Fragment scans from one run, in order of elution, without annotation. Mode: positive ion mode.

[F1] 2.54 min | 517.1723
- 482.1307 = 34
- 303.1582 = 50
- 303.0762 = 40
- 302.0800 = 89
- 301.0732 = 584
- 300.1491 = 30
- 299.1478 = 29
- 299.1094 = 33
- 298.1002 = 25
- 261.0761 = 44
- 258.0598 = 28
- 240.0901 = 117
- 239.0891 = 999
- 226.0305 = 28
- 217.1068 = 25
- 200.0971 = 24
- 199.0983 = 111
- 181.0859 = 21
- 178.0391 = 23
- 162.0912 = 120
- 153.0912 = 74
- 120.0826 = 42

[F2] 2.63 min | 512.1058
- 512.1048 = 133
- 496.0945 = 48
- 495.0972 = 211
- 494.0943 = 999
- 480.0846 = 39
- 463.0720 = 115
- 462.0670 = 477
- 450.1070 = 155
- 436.0789 = 40
- 435.0738 = 76
- 434.0721 = 81
- 419.0833 = 72
- 418.0801 = 269
- 403.0546 = 151
- 390.0793 = 50
- 375.0674 = 46
- 363.0704 = 74
- 295.1161 = 74
- 269.1350 = 51
- 267.1187 = 114
- 253.1413 = 42
- 252.1284 = 42

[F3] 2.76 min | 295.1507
- 237.1109 = 62
- 235.0864 = 45
- 234.0830 = 186
- 233.0806 = 999
- 232.0669 = 40
- 231.0659 = 221
- 206.0887 = 74
- 205.0859 = 609
- 204.0757 = 97
- 203.0717 = 66
- 201.0515 = 48
- 191.0669 = 64
- 190.0623 = 569
- 177.0890 = 91
- 175.0718 = 59
- 174.0677 = 152
- 173.0605 = 43
- 162.0672 = 43
- 159.0804 = 42
- 147.0797 = 46
- 145.0639 = 163
- 115.0519 = 34

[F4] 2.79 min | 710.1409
- 610.0914 = 183
- 609.0956 = 453
- 591.0818 = 246
- 583.1130 = 103
- 565.1027 = 106
- 434.0744 = 75
- 387.0307 = 158
- 369.0483 = 158
- 351.0403 = 176
- 345.0613 = 72
- 333.0280 = 62
- 325.0632 = 82
- 307.0487 = 102
- 307.0096 = 65
- 285.0168 = 260
- 278.0742 = 135
- 277.0705 = 999
- 271.0339 = 62
- 259.0608 = 164
- 234.0818 = 162
- 233.0818 = 991
- 205.0808 = 68

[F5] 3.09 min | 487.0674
- 455.0410 = 70
- 439.0287 = 57
- 437.0307 = 88
- 421.0174 = 277
- 420.0232 = 98
- 419.0204 = 453
- 411.0155 = 58
- 410.0205 = 102
- 409.0177 = 635
- 408.0238 = 228
- 407.0200 = 999
- 320.0753 = 75
- 319.0712 = 316
- 310.0715 = 138
- 308.0770 = 138
- 307.0712 = 368
- 285.0630 = 82
- 282.0754 = 67
- 281.0636 = 61
- 269.0681 = 138
- 256.0606 = 85
- 243.0653 = 59

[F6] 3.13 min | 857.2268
- 814.4802 = 20
- 813.4767 = 41
- 812.4700 = 81
- 537.1003 = 25
- 511.1520 = 17
- 493.1396 = 37
- 468.2315 = 13
- 303.0772 = 21
- 303.0490 = 13
- 302.0715 = 179
- 301.0681 = 999
- 284.0626 = 13
- 283.0577 = 74
- 280.0832 = 13
- 261.0804 = 44
- 258.0799 = 17
- 257.0789 = 174
- 243.0714 = 26
- 209.0775 = 15
- 197.0767 = 20

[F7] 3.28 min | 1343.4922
- 904.3278 = 21
- 903.3267 = 49
- 465.1642 = 40
- 464.1611 = 238
- 463.1578 = 999
- 424.1665 = 16
- 423.1655 = 22
- 403.1624 = 27
- 402.1604 = 175
- 401.1568 = 836

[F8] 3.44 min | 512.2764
- 512.2760 = 644
- 497.2561 = 41
- 496.2522 = 227
- 495.2493 = 702
- 478.2435 = 18
- 477.2393 = 60
- 453.2571 = 22
- 452.2551 = 59
- 437.2350 = 44
- 436.2312 = 287
- 435.2281 = 999
- 417.2185 = 19
- 268.1329 = 31
- 206.1170 = 65
- 204.1388 = 12
- 192.1381 = 34
- 158.0810 = 37
- 140.0700 = 26

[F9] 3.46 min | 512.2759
- 512.2758 = 532
- 497.2559 = 38
- 496.2524 = 208
- 495.2494 = 643
- 478.2416 = 20
- 477.2361 = 61
- 453.2578 = 14
- 452.2550 = 60
- 437.2331 = 42
- 436.2314 = 325
- 435.2286 = 999
- 418.2163 = 10
- 417.2182 = 27
- 268.1321 = 30
- 206.1180 = 69
- 192.1365 = 45
- 158.0806 = 37
- 140.0697 = 37

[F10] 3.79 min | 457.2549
- 457.2576 = 999
- 455.2395 = 54
- 441.2635 = 18
- 295.1546 = 22
- 275.0553 = 36
- 267.1187 = 23
- 259.0578 = 21
- 255.1204 = 20
- 247.0606 = 28
- 237.1120 = 19
- 229.0518 = 145
- 223.0896 = 27
- 211.0409 = 39
- 209.0780 = 36
- 197.0780 = 28
- 183.0601 = 16
- 181.0798 = 23
- 139.0756 = 15
- 137.0559 = 37
- 123.0812 = 22
- 123.0402 = 58
- 121.0612 = 17

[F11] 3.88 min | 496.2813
- 496.2818 = 332
- 481.2604 = 27
- 480.2583 = 138
- 479.2545 = 411
- 462.2437 = 12
- 461.2428 = 50
- 451.2642 = 26
- 437.2651 = 31
- 436.2618 = 109
- 421.2395 = 57
- 420.2371 = 290
- 419.2343 = 999
- 295.1540 = 11
- 268.1315 = 24
- 251.1249 = 11
- 237.1088 = 11
- 177.1440 = 15
- 177.0909 = 10
- 176.1417 = 51
- 142.0846 = 39

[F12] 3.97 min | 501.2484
- 398.2037 = 507
- 397.1997 = 999
- 380.1986 = 172
- 379.1908 = 536
- 337.1793 = 281
- 337.1505 = 184
- 323.1275 = 133
- 311.1222 = 142
- 309.1900 = 149
- 295.1448 = 182
- 283.1328 = 156
- 267.1034 = 118
- 241.0900 = 128
- 239.1024 = 134
- 237.1104 = 147
- 217.1223 = 506
- 199.1131 = 133
- 195.1013 = 126
- 175.0762 = 280
- 161.0594 = 151
- 123.0780 = 145
- 123.0412 = 289

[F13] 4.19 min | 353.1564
- 353.1558 = 41
- 342.1109 = 142
- 327.0854 = 999
- 325.1064 = 36
- 315.0866 = 55
- 313.0703 = 137
- 301.0688 = 180
- 300.0642 = 32
- 299.0878 = 15
- 299.0547 = 55
- 293.1764 = 15
- 286.0468 = 114
- 258.0519 = 28
- 255.0648 = 12
- 237.1069 = 14
- 223.0896 = 23
- 209.0810 = 15
- 181.0837 = 14
- 175.1174 = 12
- 123.0789 = 12
- 123.0405 = 26
- 109.0630 = 13

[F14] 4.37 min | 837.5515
- 421.2859 = 36
- 420.2835 = 233
- 419.2798 = 859
- 403.2761 = 45
- 402.2726 = 288
- 401.2693 = 999
- 385.2668 = 23
- 384.2623 = 134
- 383.2584 = 506
- 366.2515 = 71
- 365.2481 = 268
- 357.2781 = 32
- 355.2638 = 97
- 339.2686 = 41
- 337.2525 = 42
- 328.2359 = 37
- 327.2321 = 185
- 309.2218 = 47
- 287.2007 = 26
- 285.1855 = 30
- 271.1696 = 29
- 247.1690 = 84

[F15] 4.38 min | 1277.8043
- 862.5494 = 17
- 861.5406 = 69
- 860.5366 = 139
- 859.5341 = 261
- 443.2691 = 52
- 442.2652 = 243
- 441.2614 = 999
- 420.2821 = 12
- 419.2793 = 33

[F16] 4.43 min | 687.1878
- 687.1882 = 999
- 659.1919 = 68
- 647.1890 = 100
- 646.1965 = 184
- 645.1943 = 604
- 644.2001 = 353
- 643.1975 = 896
- 564.0833 = 58
- 563.0803 = 249
- 562.0792 = 187
- 561.0823 = 426
- 560.0759 = 179
- 545.0875 = 81
- 535.0873 = 72
- 533.0882 = 126
- 519.0850 = 97
- 517.0931 = 115
- 506.0837 = 73
- 505.0919 = 87
- 504.0853 = 85
- 429.2294 = 91
- 398.2417 = 78

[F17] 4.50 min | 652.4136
- 652.4139 = 999
- 650.3998 = 150
- 634.4045 = 41
- 612.2704 = 17
- 608.3885 = 16
- 566.3899 = 14
- 565.3812 = 51
- 547.3779 = 25
- 519.3766 = 16
- 446.3240 = 14
- 425.2077 = 13
- 424.2040 = 35
- 384.1773 = 15
- 365.1902 = 14
- 354.1276 = 16
- 337.1758 = 23
- 328.1476 = 33
- 323.1451 = 19
- 277.1474 = 13
- 253.1044 = 13
- 123.0763 = 14
- 123.0425 = 33

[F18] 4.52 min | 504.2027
- 504.2019 = 460
- 462.1936 = 130
- 461.2148 = 403
- 460.2120 = 999
- 443.2075 = 71
- 442.2007 = 146
- 434.1968 = 82
- 432.2185 = 105
- 405.0867 = 82
- 379.1020 = 215
- 378.0969 = 795
- 377.0886 = 226
- 362.1011 = 63
- 350.1016 = 311
- 349.0925 = 66
- 336.0884 = 150
- 335.1108 = 92
- 334.1071 = 277
- 322.1069 = 258
- 321.0994 = 280
- 308.0922 = 77
- 294.0775 = 89

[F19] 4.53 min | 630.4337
- 610.4025 = 120
- 592.3952 = 201
- 523.3763 = 144
- 505.3653 = 143
- 423.3349 = 110
- 422.3294 = 283
- 406.3333 = 124
- 404.3141 = 141
- 395.3350 = 139
- 394.3326 = 255
- 378.3333 = 134
- 377.3246 = 232
- 376.3200 = 999
- 360.3242 = 256
- 323.2550 = 139
- 305.2460 = 250
- 295.2818 = 184
- 294.2801 = 770
- 207.0974 = 403
- 201.1230 = 194
- 199.1069 = 168
- 123.0409 = 144

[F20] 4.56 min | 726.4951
- 441.2605 = 29
- 438.1997 = 72
- 437.1947 = 175
- 313.1671 = 30
- 312.2911 = 99
- 311.1473 = 30
- 309.1647 = 28
- 309.1293 = 44
- 295.2810 = 128
- 294.2802 = 999
- 264.2667 = 67
- 255.1198 = 42
- 237.1112 = 37
- 209.0784 = 33
- 181.0812 = 40
- 147.1166 = 36
- 137.0560 = 48
- 133.1008 = 37
- 123.0415 = 56
- 119.0835 = 41
- 97.0650 = 33
- 86.0592 = 40

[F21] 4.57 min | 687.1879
- 687.1888 = 866
- 659.1920 = 64
- 647.1885 = 106
- 646.1981 = 208
- 645.1951 = 670
- 644.2004 = 368
- 643.1981 = 999
- 564.0828 = 62
- 563.0813 = 274
- 562.0801 = 190
- 561.0823 = 411
- 560.0768 = 162
- 545.0853 = 103
- 535.0872 = 69
- 533.0886 = 121
- 519.0865 = 98
- 517.0927 = 176
- 507.0943 = 61
- 506.0863 = 67
- 505.0938 = 94
- 504.0858 = 73
- 429.2307 = 132

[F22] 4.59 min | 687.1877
- 687.1884 = 723
- 646.1973 = 141
- 645.1951 = 592
- 644.1943 = 351
- 643.1989 = 999
- 563.0792 = 224
- 562.0817 = 207
- 561.0855 = 540
- 560.0696 = 186
- 533.0906 = 144
- 517.0944 = 118
- 412.1827 = 129
- 350.1774 = 176
- 323.1461 = 216
- 283.1158 = 113
- 269.1377 = 136
- 267.1184 = 236
- 209.0774 = 114
- 181.0821 = 202
- 137.0552 = 171
- 123.0407 = 191
- 121.0628 = 152

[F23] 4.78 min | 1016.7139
- 617.4462 = 13
- 616.4434 = 73
- 615.4412 = 362
- 614.4376 = 999
- 597.4304 = 13
- 596.4272 = 34
- 578.4144 = 16
- 516.3720 = 47
- 515.3688 = 161
- 497.3568 = 12
- 414.3213 = 47
- 306.1662 = 38
- 270.1468 = 10
- 207.0959 = 32
- 202.1258 = 25
- 201.1231 = 273
- 189.0867 = 10
- 174.1306 = 11
- 173.1279 = 113
- 106.0487 = 18

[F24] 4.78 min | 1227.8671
- 829.5496 = 24
- 828.5466 = 109
- 827.5438 = 211
- 614.4383 = 30
- 443.2755 = 13
- 427.2734 = 30
- 426.2700 = 254
- 425.2663 = 999
- 423.2498 = 15
- 408.2586 = 45
- 407.2559 = 214
- 385.2738 = 29

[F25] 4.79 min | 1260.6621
- 843.4798 = 153
- 842.4679 = 241
- 841.4675 = 500
- 840.4582 = 313
- 839.4423 = 105
- 825.4607 = 101
- 824.4607 = 365
- 823.4556 = 999
- 615.4443 = 646
- 614.4370 = 852
- 515.3695 = 185
- 461.2644 = 431
- 459.2169 = 101
- 458.2130 = 131
- 457.2020 = 348
- 455.2833 = 98
- 453.1885 = 94
- 441.1925 = 103
- 440.1994 = 135
- 439.1934 = 386
- 385.2732 = 118
- 201.1221 = 280

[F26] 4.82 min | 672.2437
- 672.2474 = 461
- 628.2545 = 162
- 545.1340 = 105
- 528.1306 = 191
- 484.1390 = 130
- 438.3558 = 143
- 425.2704 = 258
- 420.3513 = 236
- 366.1741 = 117
- 329.1544 = 121
- 322.1418 = 155
- 312.1922 = 141
- 284.0560 = 205
- 268.0568 = 99
- 245.0768 = 292
- 244.0723 = 999
- 243.0653 = 246
- 216.0780 = 191
- 188.0816 = 161
- 181.0842 = 121
- 137.0562 = 105
- 123.0418 = 164

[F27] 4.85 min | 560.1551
- 560.1515 = 490
- 544.1509 = 116
- 543.1497 = 390
- 542.1450 = 999
- 525.1338 = 113
- 524.1351 = 336
- 510.1202 = 76
- 497.1417 = 93
- 496.1425 = 169
- 376.1530 = 141
- 324.0887 = 176
- 297.1357 = 68
- 282.0790 = 242
- 270.1118 = 95
- 219.0686 = 90
- 209.0780 = 92
- 205.0847 = 77
- 191.0702 = 336
- 169.0852 = 70
- 139.0723 = 95
- 123.0784 = 76
- 109.1016 = 87

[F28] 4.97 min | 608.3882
- 608.3892 = 999
- 521.3552 = 78
- 412.1664 = 117
- 384.1748 = 62
- 335.1855 = 66
- 295.1140 = 70
- 281.1365 = 60
- 255.1217 = 75
- 253.1077 = 81
- 251.1294 = 124
- 249.1077 = 85
- 237.1073 = 67
- 235.1300 = 59
- 233.1085 = 64
- 221.1109 = 78
- 195.1012 = 60
- 142.0453 = 73
- 137.0579 = 110
- 123.0384 = 68
- 121.0619 = 66
- 99.0408 = 65
- 97.0630 = 63

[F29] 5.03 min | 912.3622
- 912.3683 = 126
- 517.1677 = 98
- 516.1733 = 257
- 495.3276 = 115
- 413.1775 = 123
- 412.1747 = 272
- 398.2038 = 189
- 397.2009 = 999
- 379.1948 = 125
- 369.2060 = 162
- 356.1961 = 144
- 355.1894 = 319
- 351.1886 = 92
- 311.1283 = 340
- 295.1334 = 94
- 269.1160 = 133
- 255.1085 = 91
- 237.1093 = 90
- 209.0761 = 113
- 197.0791 = 132
- 137.0559 = 144
- 123.0434 = 91

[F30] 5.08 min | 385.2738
- 385.2748 = 676
- 368.2668 = 250
- 367.2631 = 999
- 352.2391 = 186
- 297.1856 = 155
- 293.2260 = 265
- 239.1785 = 369
- 237.1632 = 113
- 225.1635 = 176
- 223.1467 = 137
- 213.1630 = 116
- 211.1478 = 117
- 197.1313 = 102
- 187.1476 = 107
- 185.1321 = 188
- 183.1162 = 144
- 173.1313 = 115
- 171.1165 = 166
- 169.1005 = 130
- 157.1003 = 123
- 147.1159 = 129
- 133.1012 = 123

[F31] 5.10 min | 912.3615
- 912.3622 = 78
- 517.1736 = 44
- 516.1688 = 153
- 511.2642 = 62
- 468.2910 = 37
- 467.2774 = 165
- 412.1767 = 79
- 399.2065 = 63
- 398.2044 = 235
- 397.2010 = 999
- 379.1895 = 128
- 369.2064 = 172
- 356.1917 = 133
- 355.1907 = 390
- 351.1949 = 77
- 337.1843 = 62
- 313.1340 = 56
- 312.1317 = 49
- 311.1255 = 289
- 283.1316 = 60
- 269.1194 = 81
- 123.0399 = 53

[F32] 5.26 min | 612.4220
- 598.1408 = 247
- 597.1390 = 999
- 580.1286 = 148
- 579.1212 = 147
- 569.1437 = 274
- 553.1482 = 122
- 360.3254 = 142
- 351.1800 = 121
- 328.1222 = 111
- 327.1233 = 347
- 318.2091 = 113
- 317.2068 = 478
- 295.1543 = 138
- 267.1170 = 127
- 255.1185 = 122
- 253.1039 = 120
- 221.1139 = 118
- 209.0761 = 116
- 207.0997 = 118
- 181.0843 = 183
- 137.0559 = 305
- 123.0391 = 353

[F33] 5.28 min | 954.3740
- 954.3704 = 169
- 517.1707 = 128
- 516.1710 = 327
- 441.2165 = 69
- 440.2155 = 248
- 439.2111 = 852
- 421.2050 = 83
- 413.1783 = 124
- 412.1746 = 632
- 411.2099 = 82
- 397.2001 = 236
- 381.1946 = 73
- 380.1937 = 353
- 379.1894 = 999
- 368.1819 = 111
- 352.2035 = 85
- 351.1970 = 251
- 350.1713 = 69
- 338.1838 = 99
- 337.1788 = 424
- 311.1272 = 130
- 269.1213 = 72

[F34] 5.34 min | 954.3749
- 954.3790 = 71
- 622.4156 = 74
- 516.1709 = 198
- 511.3985 = 118
- 477.3184 = 84
- 467.3719 = 95
- 440.2180 = 192
- 439.2127 = 997
- 412.1765 = 93
- 411.2139 = 80
- 398.2047 = 119
- 397.1985 = 299
- 380.1913 = 307
- 379.1889 = 999
- 352.2016 = 81
- 351.1923 = 298
- 338.1794 = 92
- 337.1822 = 376
- 311.1255 = 143
- 221.1203 = 85
- 209.0763 = 76
- 195.0972 = 72

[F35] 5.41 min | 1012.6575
- 638.4303 = 78
- 637.4221 = 325
- 636.4218 = 999
- 614.4286 = 84
- 596.4211 = 74
- 589.2458 = 56
- 579.4228 = 59
- 578.4279 = 76
- 573.2853 = 55
- 496.2385 = 92
- 495.2325 = 161
- 411.2144 = 83
- 408.3403 = 57
- 393.2063 = 295
- 381.1783 = 92
- 237.1073 = 62
- 197.0749 = 59
- 195.0967 = 93
- 181.0834 = 64
- 137.0553 = 64
- 123.0785 = 58
- 123.0395 = 68

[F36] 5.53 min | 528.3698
- 525.2385 = 19
- 377.3117 = 58
- 376.3065 = 302
- 375.3049 = 999
- 267.1195 = 42
- 251.1751 = 27
- 250.1697 = 83
- 249.1633 = 120
- 237.1102 = 22
- 209.0790 = 37
- 197.0772 = 33
- 193.0837 = 20
- 179.0657 = 19
- 169.0843 = 22
- 139.0751 = 22
- 137.0620 = 54
- 136.0609 = 535
- 123.0816 = 23
- 123.0408 = 45
- 121.1004 = 29
- 109.0993 = 29
- 97.0648 = 24

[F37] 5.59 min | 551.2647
- 551.2701 = 125
- 533.2582 = 77
- 340.3229 = 427
- 339.1386 = 60
- 295.1143 = 67
- 285.0754 = 178
- 283.2643 = 170
- 276.0541 = 64
- 275.0538 = 324
- 274.0411 = 224
- 273.0391 = 999
- 246.0492 = 83
- 245.0422 = 667
- 197.0779 = 64
- 195.1002 = 68
- 181.0823 = 73
- 165.0503 = 62
- 137.0568 = 87
- 123.1172 = 82
- 123.0816 = 78
- 123.0396 = 163
- 97.0651 = 68

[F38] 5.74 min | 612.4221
- 612.4188 = 50
- 594.4117 = 50
- 585.4301 = 50
- 584.4283 = 173
- 507.3818 = 53
- 406.3320 = 60
- 378.3375 = 170
- 308.2664 = 129
- 307.2641 = 499
- 280.2705 = 210
- 279.2680 = 999
- 261.1452 = 89
- 243.1327 = 78
- 215.1394 = 49
- 211.2059 = 165
- 207.0973 = 349
- 196.1324 = 51
- 189.0862 = 149
- 168.1373 = 130
- 156.1008 = 48
- 114.0908 = 48
- 72.0805 = 68

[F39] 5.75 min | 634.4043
- 634.4050 = 999
- 632.3359 = 140
- 631.3305 = 140
- 389.2518 = 254
- 388.2450 = 486
- 351.1715 = 168
- 349.2498 = 135
- 343.1222 = 129
- 337.1729 = 106
- 335.1855 = 109
- 329.1485 = 132
- 325.1608 = 133
- 291.1575 = 112
- 271.1160 = 116
- 269.1334 = 151
- 255.1184 = 128
- 237.1110 = 147
- 209.0810 = 125
- 197.0789 = 130
- 179.1042 = 118
- 139.0742 = 127
- 123.0419 = 129

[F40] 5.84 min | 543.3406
- 543.3414 = 649
- 487.2773 = 45
- 481.2534 = 18
- 409.2442 = 27
- 408.2443 = 193
- 407.2397 = 999
- 407.1819 = 26
- 351.1817 = 22
- 283.1121 = 19
- 267.1179 = 29
- 253.1049 = 37
- 237.1097 = 55
- 235.1288 = 19
- 232.1272 = 18
- 223.0910 = 21
- 209.0749 = 44
- 197.0766 = 21
- 195.0984 = 21
- 181.0818 = 41
- 137.0566 = 36
- 123.0417 = 66
- 121.0625 = 21

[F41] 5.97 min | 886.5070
- 886.5107 = 40
- 868.4981 = 37
- 569.3120 = 37
- 516.3712 = 60
- 515.3704 = 139
- 481.2896 = 28
- 473.1863 = 29
- 456.1890 = 30
- 455.1797 = 125
- 427.1854 = 57
- 346.1577 = 32
- 345.1516 = 163
- 344.1497 = 979
- 342.1343 = 32
- 327.1411 = 245
- 326.1388 = 999
- 324.1232 = 27
- 315.2314 = 32
- 295.1493 = 27
- 207.0976 = 70
- 189.0879 = 34
- 123.0410 = 38

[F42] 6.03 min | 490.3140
- 490.3146 = 999
- 488.4183 = 42
- 488.3678 = 95
- 488.2987 = 392
- 487.3684 = 151
- 449.3059 = 55
- 434.2536 = 61
- 297.1369 = 47
- 267.1206 = 55
- 255.1207 = 78
- 241.0865 = 46
- 219.1148 = 50
- 209.0777 = 159
- 193.0831 = 40
- 181.0829 = 53
- 179.1069 = 47
- 165.0501 = 53
- 137.0574 = 70
- 123.0412 = 159
- 111.0808 = 45
- 99.0448 = 51
- 97.0630 = 48

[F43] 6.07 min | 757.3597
- 754.3640 = 190
- 729.4631 = 238
- 694.3511 = 206
- 602.3688 = 205
- 575.3661 = 211
- 574.3623 = 565
- 556.3529 = 236
- 546.3626 = 387
- 528.3568 = 250
- 525.3200 = 236
- 524.3250 = 333
- 523.3176 = 200
- 515.3397 = 254
- 514.3458 = 282
- 486.3471 = 999
- 485.3466 = 470
- 385.1863 = 221
- 267.1214 = 255
- 209.0788 = 314
- 193.0856 = 180
- 184.0713 = 194
- 123.0412 = 410

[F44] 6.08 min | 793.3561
- 793.3553 = 999
- 415.1970 = 34
- 402.0495 = 104
- 401.0487 = 459
- 400.0403 = 65
- 399.0316 = 236
- 397.1886 = 25
- 375.3050 = 36
- 279.1202 = 23
- 255.1196 = 35
- 253.1060 = 22
- 237.1083 = 49
- 223.0909 = 23
- 220.0289 = 63
- 219.0253 = 533
- 209.0720 = 25
- 197.0802 = 27
- 165.0534 = 24
- 151.0389 = 30
- 137.0574 = 27
- 123.0407 = 62
- 121.0621 = 29

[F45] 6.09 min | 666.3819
- 663.4680 = 53
- 423.2371 = 83
- 421.2542 = 90
- 409.2397 = 56
- 408.2451 = 229
- 407.2397 = 999
- 309.1668 = 136
- 307.1501 = 51
- 296.1567 = 64
- 295.1502 = 378
- 280.1637 = 93
- 267.1192 = 98
- 266.1509 = 95
- 255.1215 = 54
- 235.1300 = 47
- 197.0795 = 49
- 193.0828 = 46
- 181.0821 = 47
- 152.0792 = 78
- 151.0726 = 96
- 137.0559 = 54
- 123.0396 = 133

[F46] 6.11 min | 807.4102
- 659.3857 = 20
- 658.3821 = 70
- 657.3784 = 142
- 641.3710 = 13
- 640.3732 = 48
- 639.3686 = 107
- 621.3610 = 11
- 515.2424 = 20
- 395.3316 = 22
- 377.3207 = 12
- 265.0607 = 20
- 264.0583 = 143
- 263.0547 = 999
- 246.0473 = 30
- 245.0440 = 219
- 217.0486 = 12
- 203.0334 = 11
- 152.0418 = 39
- 151.0382 = 514

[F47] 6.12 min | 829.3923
- 829.4004 = 125
- 681.3707 = 116
- 680.3676 = 380
- 679.3577 = 992
- 381.1868 = 45
- 353.1517 = 51
- 311.1455 = 45
- 295.1545 = 61
- 286.0390 = 67
- 285.0372 = 999
- 271.1190 = 50
- 253.1066 = 43
- 237.1097 = 62
- 223.0942 = 47
- 211.0950 = 43
- 209.0778 = 66
- 197.0813 = 80
- 195.1001 = 52
- 193.0854 = 51
- 181.0834 = 92
- 137.0580 = 106
- 123.0399 = 90

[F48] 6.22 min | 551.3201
- 551.3201 = 999
- 549.3417 = 267
- 509.3235 = 98
- 496.2592 = 67
- 495.2583 = 103
- 489.3190 = 108
- 377.1961 = 108
- 307.1498 = 106
- 307.1134 = 62
- 295.1518 = 77
- 251.1289 = 65
- 251.0880 = 74
- 237.1105 = 67
- 223.0930 = 85
- 193.0813 = 65
- 179.0656 = 67
- 177.0866 = 65
- 164.0810 = 67
- 137.0579 = 95
- 123.0796 = 75
- 123.0420 = 174
- 121.0598 = 63

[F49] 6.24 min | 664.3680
- 565.2960 = 158
- 449.2674 = 352
- 423.2348 = 200
- 422.2242 = 118
- 421.2194 = 329
- 408.2449 = 201
- 407.2405 = 886
- 375.1902 = 313
- 347.1973 = 88
- 345.1837 = 80
- 309.1674 = 442
- 308.1549 = 163
- 307.1516 = 999
- 294.1405 = 100
- 293.1369 = 666
- 279.1556 = 103
- 267.1511 = 90
- 266.1504 = 219
- 255.1207 = 81
- 151.0715 = 246
- 138.0642 = 101
- 123.0402 = 134

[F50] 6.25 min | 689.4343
- 689.4324 = 999
- 687.4863 = 134
- 687.3947 = 160
- 629.4158 = 97
- 403.1929 = 85
- 387.2014 = 100
- 385.1844 = 158
- 369.1898 = 99
- 341.1575 = 153
- 329.1572 = 171
- 267.1181 = 121
- 255.1212 = 173
- 253.1032 = 104
- 237.1084 = 99
- 223.0941 = 101
- 209.0780 = 246
- 197.0778 = 237
- 195.0979 = 145
- 193.0850 = 101
- 181.0842 = 149
- 137.0566 = 139
- 123.0415 = 279

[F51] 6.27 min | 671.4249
- 671.4247 = 999
- 669.4092 = 23
- 616.3706 = 19
- 615.3644 = 33
- 409.2480 = 23
- 408.2453 = 130
- 407.2407 = 599
- 361.2191 = 123
- 360.2146 = 611
- 341.1569 = 19
- 329.1571 = 17
- 267.1231 = 17
- 255.1207 = 21
- 253.1040 = 17
- 237.1087 = 24
- 209.0797 = 24
- 197.0754 = 20
- 193.0846 = 19
- 181.0823 = 27
- 151.0717 = 19
- 137.0565 = 38
- 123.0406 = 38

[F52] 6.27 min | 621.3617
- 621.3616 = 999
- 619.4426 = 11
- 619.3704 = 9
- 618.3582 = 14
- 566.3023 = 11
- 565.2974 = 26
- 540.0029 = 13
- 522.3126 = 15
- 521.3089 = 56
- 520.2937 = 10
- 519.2935 = 47
- 465.2478 = 5
- 465.1551 = 6
- 209.0761 = 6

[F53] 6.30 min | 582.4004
- 323.1331 = 98
- 322.1292 = 550
- 305.1187 = 92
- 304.1179 = 403
- 302.1022 = 152
- 294.1340 = 306
- 278.1379 = 89
- 277.1266 = 168
- 276.1232 = 800
- 260.1281 = 122
- 258.1123 = 183
- 248.1287 = 249
- 233.1360 = 148
- 232.1329 = 999
- 231.1195 = 162
- 230.1171 = 802
- 220.1322 = 90
- 204.1374 = 257
- 203.1069 = 105
- 202.1217 = 145
- 179.0321 = 111
- 169.0485 = 216

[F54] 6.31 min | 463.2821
- 463.2836 = 999
- 461.3623 = 66
- 461.3232 = 70
- 446.3118 = 36
- 445.3071 = 79
- 443.3465 = 25
- 403.2750 = 25
- 401.2483 = 21
- 399.2632 = 26
- 357.2271 = 28
- 356.2287 = 42
- 355.2234 = 315
- 277.1423 = 36
- 237.1057 = 25
- 235.1305 = 51
- 193.0824 = 35
- 191.0678 = 29
- 179.0695 = 26
- 177.0890 = 23
- 123.1144 = 21
- 123.0823 = 24
- 123.0399 = 102

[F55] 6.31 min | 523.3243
- 523.3224 = 210
- 521.3094 = 999
- 467.2551 = 15
- 466.2511 = 27
- 465.2450 = 131
- 409.1851 = 10
- 347.1818 = 14
- 223.0946 = 11
- 209.0782 = 13
- 123.0401 = 12

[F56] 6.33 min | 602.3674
- 602.3677 = 999
- 549.3221 = 8
- 548.3185 = 42
- 547.3074 = 37
- 546.3063 = 113
- 528.2950 = 12
- 502.3142 = 15
- 472.2293 = 15
- 428.2425 = 11
- 353.1752 = 20
- 329.1585 = 11
- 279.1010 = 14
- 267.1228 = 11
- 255.1186 = 9
- 251.1072 = 14
- 237.1040 = 12
- 223.0957 = 9
- 209.0791 = 16
- 197.0781 = 14
- 181.0845 = 10
- 137.0567 = 11
- 123.0414 = 16

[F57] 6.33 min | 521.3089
- 521.3099 = 999
- 519.4004 = 33
- 519.3675 = 37
- 519.2714 = 22
- 518.3762 = 25
- 466.2548 = 47
- 465.2462 = 165
- 305.1370 = 25
- 277.1425 = 27
- 255.1205 = 24
- 223.0923 = 27
- 211.0896 = 24
- 209.0773 = 48
- 207.0991 = 23
- 197.0809 = 23
- 193.0807 = 25
- 181.0847 = 23
- 179.1041 = 34
- 163.0728 = 33
- 123.1150 = 30
- 123.0789 = 38
- 123.0409 = 68

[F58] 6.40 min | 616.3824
- 616.3835 = 999
- 563.3375 = 16
- 562.3339 = 59
- 561.3228 = 26
- 560.3210 = 93
- 506.2708 = 7
- 504.2573 = 10
- 488.2604 = 9
- 486.2463 = 10
- 345.1727 = 7
- 337.1503 = 6
- 336.1450 = 9
- 329.1573 = 7
- 318.1317 = 5
- 290.1391 = 13
- 246.1505 = 9
- 221.1154 = 6
- 183.0623 = 5
- 181.0841 = 5
- 137.0569 = 9
- 123.0420 = 11

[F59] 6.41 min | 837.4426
- 834.5213 = 66
- 795.3652 = 222
- 794.3615 = 598
- 793.3579 = 976
- 537.3353 = 85
- 536.3273 = 287
- 535.3235 = 855
- 402.0537 = 95
- 401.0451 = 210
- 400.0322 = 65
- 399.0325 = 654
- 394.3236 = 50
- 369.1831 = 45
- 329.1554 = 44
- 323.1492 = 45
- 268.1817 = 48
- 220.0277 = 93
- 219.0265 = 999
- 209.0763 = 62
- 193.0865 = 42
- 137.0563 = 43
- 123.0410 = 66

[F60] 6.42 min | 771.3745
- 755.3692 = 144
- 754.3671 = 505
- 753.3646 = 999
- 592.3718 = 169
- 591.3682 = 414
- 574.3613 = 120
- 573.3573 = 290
- 559.3425 = 158
- 545.3618 = 113
- 541.3322 = 134
- 531.3483 = 93
- 514.3414 = 93
- 513.3390 = 130
- 503.3519 = 198
- 485.3428 = 144
- 467.2437 = 138
- 449.2336 = 85
- 394.3222 = 199
- 393.3163 = 241
- 376.3087 = 148
- 375.3049 = 488
- 181.0128 = 444

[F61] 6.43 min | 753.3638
- 751.4594 = 114
- 735.3560 = 151
- 574.3619 = 372
- 573.3581 = 825
- 556.3517 = 169
- 555.3481 = 427
- 545.3629 = 93
- 543.3368 = 82
- 542.3340 = 430
- 541.3317 = 999
- 528.3552 = 75
- 527.3511 = 216
- 524.3255 = 107
- 523.3196 = 333
- 514.3407 = 138
- 513.3374 = 269
- 497.3381 = 72
- 496.3341 = 124
- 495.3245 = 111
- 486.3459 = 253
- 485.3423 = 785
- 181.0116 = 137

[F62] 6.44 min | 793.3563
- 793.3575 = 448
- 695.4019 = 35
- 536.3268 = 35
- 535.3259 = 75
- 423.2340 = 87
- 408.2490 = 52
- 407.2409 = 225
- 401.0468 = 134
- 400.0357 = 61
- 399.0335 = 403
- 355.0471 = 37
- 309.1659 = 36
- 295.1542 = 39
- 279.1584 = 43
- 266.1508 = 65
- 255.1202 = 30
- 237.0380 = 37
- 220.0300 = 64
- 219.0259 = 999
- 181.0822 = 36
- 137.0565 = 40
- 123.0415 = 63

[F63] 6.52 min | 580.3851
- 580.3851 = 999
- 524.3218 = 101
- 479.3183 = 61
- 478.3166 = 226
- 422.2542 = 42
- 405.2472 = 59
- 404.2431 = 308
- 376.2482 = 95
- 363.2367 = 37
- 362.2323 = 158
- 348.1805 = 162
- 330.1703 = 149
- 306.1694 = 42
- 304.1929 = 51
- 303.1804 = 42
- 302.1753 = 238
- 276.1947 = 38
- 274.1068 = 40
- 246.1134 = 55
- 228.1024 = 45
- 202.1217 = 60
- 200.1073 = 36

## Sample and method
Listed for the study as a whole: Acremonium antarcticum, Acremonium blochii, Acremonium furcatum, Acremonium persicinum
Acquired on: impact HD
Preparation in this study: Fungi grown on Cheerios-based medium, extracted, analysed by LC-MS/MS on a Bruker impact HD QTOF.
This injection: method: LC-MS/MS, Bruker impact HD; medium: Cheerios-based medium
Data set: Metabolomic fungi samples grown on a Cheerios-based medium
